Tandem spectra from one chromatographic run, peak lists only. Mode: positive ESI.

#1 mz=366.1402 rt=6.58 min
> 105.047 78
> 222.120 49
> 232.975 42
> 234.054 56
> 313.952 44
> 335.992 38
> 336.169 100
> 350.160 44
> 364.270 40

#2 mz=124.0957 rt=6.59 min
> 83.055 100
> 115.968 83

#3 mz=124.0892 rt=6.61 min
> 83.060 5
> 84.052 5
> 101.940 2
> 107.060 2
> 107.085 3
> 124.087 100

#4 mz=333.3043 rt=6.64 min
> 91.057 10
> 149.061 100
> 150.061 19
> 151.096 38
> 172.104 11
> 227.194 9
> 250.261 9
> 254.068 5
> 267.875 10
> 279.087 7
> 313.150 6
> 315.108 7
> 316.149 10
> 331.324 10

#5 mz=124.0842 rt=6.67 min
> 83.027 2
> 83.061 1
> 84.956 1
> 124.087 100

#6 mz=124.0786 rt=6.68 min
> 90.949 100

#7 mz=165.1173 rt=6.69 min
> 84.042 6
> 84.959 5
> 124.087 100
> 125.078 6
> 138.095 8
> 149.083 9
> 162.012 7
> 165.118 15

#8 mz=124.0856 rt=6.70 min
> 83.060 10
> 90.937 2
> 124.087 100

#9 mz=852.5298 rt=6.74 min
> 140.065 65
> 203.936 37
> 235.918 44
> 286.878 40
> 337.104 58
> 406.254 75
> 411.918 38
> 419.875 46
> 442.915 50
> 444.834 37
> 460.215 42
> 464.456 52
> 468.865 38
> 496.855 65
> 519.320 38
> 523.885 65
> 531.406 35
> 532.892 37
> 541.356 42
> 542.824 40
> 630.975 44
> 631.260 33
> 705.882 50
> 709.267 38
> 734.511 46
> 756.447 35
> 759.539 42
> 772.424 38
> 805.535 100
> 808.131 37
> 809.571 54
> 818.539 38
> 834.574 52
> 836.036 44
> 837.354 44
> 850.405 50

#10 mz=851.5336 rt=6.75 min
> 87.044 5
> 88.049 3
> 140.067 4
> 145.087 4
> 152.005 3
> 205.127 3
> 213.111 3
> 226.925 3
> 226.948 5
> 242.112 3
> 250.921 3
> 253.932 4
> 291.932 3
> 292.235 3
> 293.918 3
> 294.972 3
> 307.117 5
> 381.872 3
> 385.272 3
> 415.953 3
> 614.850 3
> 718.784 4
> 722.535 3
> 724.919 3
> 728.930 3
> 733.938 4
> 763.489 3
> 785.071 3
> 785.989 4
> 805.546 6
> 806.545 3
> 807.532 3
> 823.523 5
> 848.569 6
> 848.621 5
> 851.541 100

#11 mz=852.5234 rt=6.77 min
> 139.089 52
> 140.077 64
> 164.009 61
> 184.077 66
> 191.903 52
> 233.088 50
> 257.871 41
> 265.148 82
> 298.982 45
> 332.087 57
> 337.107 48
> 362.772 45
> 375.971 39
> 425.029 70
> 433.188 48
> 507.345 84
> 514.977 41
> 547.004 45
> 590.437 52
> 620.816 52
> 641.036 45
> 670.184 64
> 689.468 57
> 707.440 50
> 714.196 41
> 722.366 61
> 728.826 68
> 760.529 50
> 795.497 50
> 805.523 100
> 806.409 55
> 806.564 82
> 815.513 50
> 849.630 77
> 849.714 45
> 850.583 50

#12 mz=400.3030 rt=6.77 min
> 105.007 63
> 140.070 51
> 157.075 71
> 210.902 69
> 231.138 74
> 250.880 54
> 271.077 69
> 271.098 71
> 333.003 86
> 335.724 51
> 340.050 63
> 343.911 89
> 357.113 49
> 374.226 49
> 377.223 100

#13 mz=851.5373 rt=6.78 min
> 140.071 5
> 184.075 4
> 198.975 6
> 231.060 5
> 291.167 4
> 358.913 4
> 389.056 6
> 399.014 4
> 401.303 5
> 410.138 4
> 498.972 5
> 506.921 4
> 509.287 5
> 520.817 6
> 559.342 7
> 563.935 5
> 581.010 4
> 661.970 4
> 684.319 4
> 740.984 5
> 742.068 4
> 742.979 5
> 753.018 5
> 758.113 8
> 759.520 4
> 781.530 6
> 805.536 6
> 808.085 4
> 811.006 6
> 830.092 6
> 837.549 5
> 847.408 5
> 847.601 7
> 848.574 13
> 849.262 5
> 851.537 100

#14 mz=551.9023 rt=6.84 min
> 117.091 100
> 123.118 79
> 127.113 40
> 139.112 60
> 146.113 74
> 156.979 63
> 164.924 56
> 175.131 56
> 186.114 44
> 186.126 74
> 186.911 53
> 204.153 51
> 211.093 67
> 215.149 79
> 241.974 44
> 249.122 42
> 257.931 56
> 270.216 63
> 286.955 56
> 311.142 40
> 328.171 49
> 335.130 65
> 337.106 40
> 340.187 56
> 355.840 40
> 377.395 42
> 401.229 65
> 404.912 56
> 434.307 42
> 447.290 37
> 466.902 47
> 467.696 58
> 481.212 37
> 510.359 58
> 549.301 44
> 550.363 40

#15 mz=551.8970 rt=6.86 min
> 81.034 23
> 93.061 32
> 100.086 25
> 117.092 100
> 118.097 49
> 137.027 26
> 175.132 51
> 176.143 22
> 206.909 24
> 212.937 27
> 215.934 21
> 263.154 25
> 274.112 20
> 277.221 26
> 291.047 20
> 293.143 19
> 295.153 19
> 310.710 35
> 313.975 21
> 331.218 40
> 353.233 18
> 371.248 21
> 389.236 33
> 428.715 23
> 437.260 26
> 454.099 20
> 455.076 19
> 469.922 20
> 485.327 24
> 497.029 33
> 497.126 37
> 500.528 29
> 517.301 32
> 543.870 21
> 544.902 44
> 549.307 22

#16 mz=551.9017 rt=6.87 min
> 80.947 16
> 99.043 21
> 101.102 28
> 117.092 100
> 173.115 21
> 175.136 26
> 176.138 20
> 196.099 13
> 199.087 23
> 209.045 23
> 215.143 38
> 265.083 12
> 283.130 15
> 286.099 13
> 291.212 25
> 318.937 24
> 325.093 13
> 337.105 51
> 355.205 23
> 366.137 18
> 367.260 15
> 369.336 18
> 376.399 21
> 389.887 20
> 411.362 18
> 433.225 15
> 445.294 13
> 496.236 18
> 509.233 15
> 517.311 15
> 532.286 23
> 537.443 18
> 543.295 20
> 549.055 23

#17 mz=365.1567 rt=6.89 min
> 184.082 76
> 197.020 72
> 230.922 69
> 233.047 100
> 248.096 97
> 306.178 59
> 361.906 59
> 363.062 59
> 363.217 65
> 363.245 69

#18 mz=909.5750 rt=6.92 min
> 87.048 7
> 133.092 8
> 135.003 11
> 139.072 6
> 174.093 9
> 221.088 9
> 222.903 10
> 242.968 11
> 245.011 9
> 289.171 6
> 318.948 9
> 354.893 7
> 399.278 6
> 413.837 6
> 428.034 6
> 440.950 7
> 465.937 6
> 523.832 7
> 543.005 10
> 576.866 7
> 592.252 6
> 675.769 5
> 679.068 5
> 685.664 6
> 729.057 9
> 734.508 7
> 781.004 6
> 813.895 8
> 822.540 9
> 845.706 6
> 863.598 9
> 864.577 7
> 905.626 17
> 906.646 17
> 906.704 8
> 909.582 100

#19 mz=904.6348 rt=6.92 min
> 87.051 38
> 88.047 40
> 117.090 27
> 140.072 34
> 186.079 29
> 189.017 41
> 204.092 28
> 229.118 23
> 237.142 40
> 264.271 24
> 278.882 28
> 307.116 24
> 338.972 27
> 345.141 38
> 358.886 48
> 364.290 32
> 366.145 23
> 377.260 34
> 381.035 33
> 384.138 27
> 424.870 24
> 467.817 24
> 506.947 30
> 515.308 50
> 517.146 31
> 617.897 38
> 623.057 31
> 656.868 30
> 656.955 28
> 678.817 26
> 780.207 27
> 786.187 28
> 832.383 33
> 864.584 26
> 901.579 33
> 904.638 100

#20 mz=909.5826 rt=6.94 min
> 87.047 9
> 88.050 5
> 123.038 4
> 154.059 4
> 164.053 4
> 193.144 4
> 207.005 4
> 226.945 4
> 239.237 5
> 242.897 7
> 249.166 5
> 289.089 4
> 299.116 4
> 316.985 10
> 317.064 4
> 423.047 6
> 427.999 4
> 449.863 6
> 459.031 6
> 470.329 4
> 503.210 4
> 541.032 5
> 542.207 4
> 554.929 4
> 558.460 4
> 612.925 4
> 631.416 4
> 708.470 6
> 793.505 4
> 805.533 7
> 806.743 4
> 818.600 5
> 863.559 15
> 864.570 5
> 905.640 21
> 909.579 100

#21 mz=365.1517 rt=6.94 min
> 90.981 77
> 145.088 50
> 147.124 75
> 151.914 66
> 155.141 39
> 173.097 41
> 195.090 36
> 206.153 32
> 226.090 36
> 226.954 34
> 241.806 54
> 244.746 46
> 256.015 41
> 363.184 100

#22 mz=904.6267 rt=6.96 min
> 83.020 18
> 87.044 100
> 138.060 29
> 151.014 20
> 195.008 19
> 233.036 22
> 244.867 14
> 257.123 19
> 277.958 17
> 323.172 16
> 337.004 14
> 343.230 21
> 388.060 12
> 399.242 12
> 408.912 28
> 421.842 18
> 430.879 15
> 435.265 14
> 439.053 16
> 442.140 14
> 455.762 14
> 455.954 14
> 467.114 20
> 491.899 19
> 563.934 15
> 575.911 16
> 587.560 14
> 737.547 17
> 777.025 14
> 797.374 16
> 837.740 16
> 850.790 14
> 863.582 32
> 868.812 16
> 884.557 14
> 904.633 59

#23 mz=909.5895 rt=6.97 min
> 87.044 9
> 123.113 6
> 147.013 4
> 155.015 3
> 164.923 3
> 203.129 11
> 204.084 5
> 218.929 5
> 252.068 5
> 287.002 3
> 291.961 4
> 298.206 4
> 369.951 4
> 376.464 4
> 421.197 4
> 429.194 4
> 516.133 4
> 520.908 4
> 625.868 4
> 633.375 5
> 647.376 3
> 648.406 5
> 662.766 4
> 667.965 5
> 684.576 4
> 690.841 3
> 762.197 3
> 763.472 3
> 767.015 7
> 817.514 4
> 841.715 5
> 863.575 11
> 905.625 13
> 906.547 4
> 906.652 6
> 909.590 100

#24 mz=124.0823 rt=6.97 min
> 84.057 100
> 102.950 96

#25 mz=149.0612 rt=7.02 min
> 105.034 33
> 106.036 5
> 131.037 11
> 149.062 100

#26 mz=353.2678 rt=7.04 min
> 83.086 10
> 93.035 8
> 107.051 7
> 113.956 7
> 117.076 7
> 126.033 7
> 135.118 7
> 147.090 10
> 153.129 8
> 165.099 8
> 174.121 8
> 179.988 11
> 184.077 9
> 213.118 8
> 230.137 11
> 231.150 5
> 266.273 7
> 273.135 7
> 296.151 6
> 308.305 7
> 310.315 5
> 331.304 18
> 338.335 10
> 349.319 5
> 350.321 6
> 351.182 5
> 351.212 9
> 351.680 7
> 353.267 100

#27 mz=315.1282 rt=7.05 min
> 105.015 3
> 105.033 11
> 132.986 2
> 149.060 100
> 150.065 13
> 150.998 3
> 172.088 4
> 218.100 2
> 242.061 3
> 251.012 4
> 295.057 3
> 312.137 3
> 313.237 2
> 313.277 2

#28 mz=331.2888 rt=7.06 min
> 80.001 9
> 85.103 7
> 105.033 7
> 124.087 8
> 125.091 9
> 135.110 9
> 149.062 100
> 150.066 6
> 183.064 10
> 184.076 11
> 199.086 5
> 207.121 9
> 248.146 5
> 265.125 7
> 285.257 7
> 313.272 5
> 329.112 5
> 329.166 9

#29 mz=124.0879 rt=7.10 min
> 83.050 1
> 84.044 1
> 101.950 1
> 107.065 1
> 124.088 100

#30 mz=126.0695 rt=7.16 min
> 84.056 15
> 84.964 10
> 101.986 7
> 102.970 14
> 126.068 100

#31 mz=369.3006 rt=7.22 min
> 80.950 5
> 152.958 5
> 164.116 6
> 169.032 6
> 191.023 5
> 195.981 10
> 223.101 4
> 233.194 6
> 237.117 7
> 251.128 4
> 253.937 8
> 261.213 4
> 310.305 8
> 312.215 6
> 323.919 8
> 327.080 4
> 339.201 4
> 351.311 5
> 367.161 5
> 367.399 5
> 369.305 100

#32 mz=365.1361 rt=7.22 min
> 105.010 5
> 125.021 6
> 133.087 7
> 145.066 6
> 149.097 7
> 150.071 10
> 153.091 11
> 169.055 6
> 187.152 7
> 244.127 6
> 247.128 4
> 251.053 4
> 298.353 5
> 313.246 5
> 336.896 5
> 342.672 6
> 349.192 7
> 363.164 5
> 365.140 100

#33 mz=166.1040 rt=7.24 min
> 83.049 7
> 83.062 5
> 107.064 7
> 124.087 100
> 125.081 6
> 127.051 4
> 144.004 6

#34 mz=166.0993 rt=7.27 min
> 83.058 9
> 85.042 4
> 96.079 6
> 124.087 88
> 125.086 18
> 138.101 6
> 148.088 20
> 166.098 100

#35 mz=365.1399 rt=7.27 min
> 83.049 5
> 126.018 6
> 131.087 5
> 149.021 5
> 168.042 4
> 195.130 6
> 226.952 4
> 243.112 4
> 298.337 4
> 347.101 5
> 347.195 4
> 365.139 100

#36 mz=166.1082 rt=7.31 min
> 85.037 7
> 107.016 6
> 109.004 9
> 124.089 100
> 125.091 10
> 148.088 11
> 150.065 7

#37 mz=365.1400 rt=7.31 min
> 135.120 5
> 158.967 8
> 164.084 3
> 196.997 4
> 214.973 4
> 303.065 4
> 332.225 2
> 365.140 100

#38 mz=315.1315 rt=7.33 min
> 98.106 3
> 99.037 3
> 105.006 3
> 105.035 11
> 149.062 100
> 150.063 20
> 177.025 3
> 252.214 3
> 254.141 3
> 259.126 4
> 279.241 2
> 297.208 3
> 298.304 2
> 313.144 3
> 313.177 2

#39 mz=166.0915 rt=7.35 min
> 83.061 4
> 84.046 5
> 84.961 7
> 98.072 5
> 102.988 7
> 107.064 4
> 121.075 5
> 123.092 4
> 124.088 100
> 125.060 4
> 125.079 14
> 126.084 5
> 148.035 5
> 148.088 20
> 149.087 5
> 150.071 5

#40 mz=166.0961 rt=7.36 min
> 84.043 8
> 124.088 100
> 125.077 5
> 125.093 7
> 125.988 6
> 148.089 6

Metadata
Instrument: impact
Run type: blank
Method: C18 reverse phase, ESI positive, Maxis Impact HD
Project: Malawi Legume Study
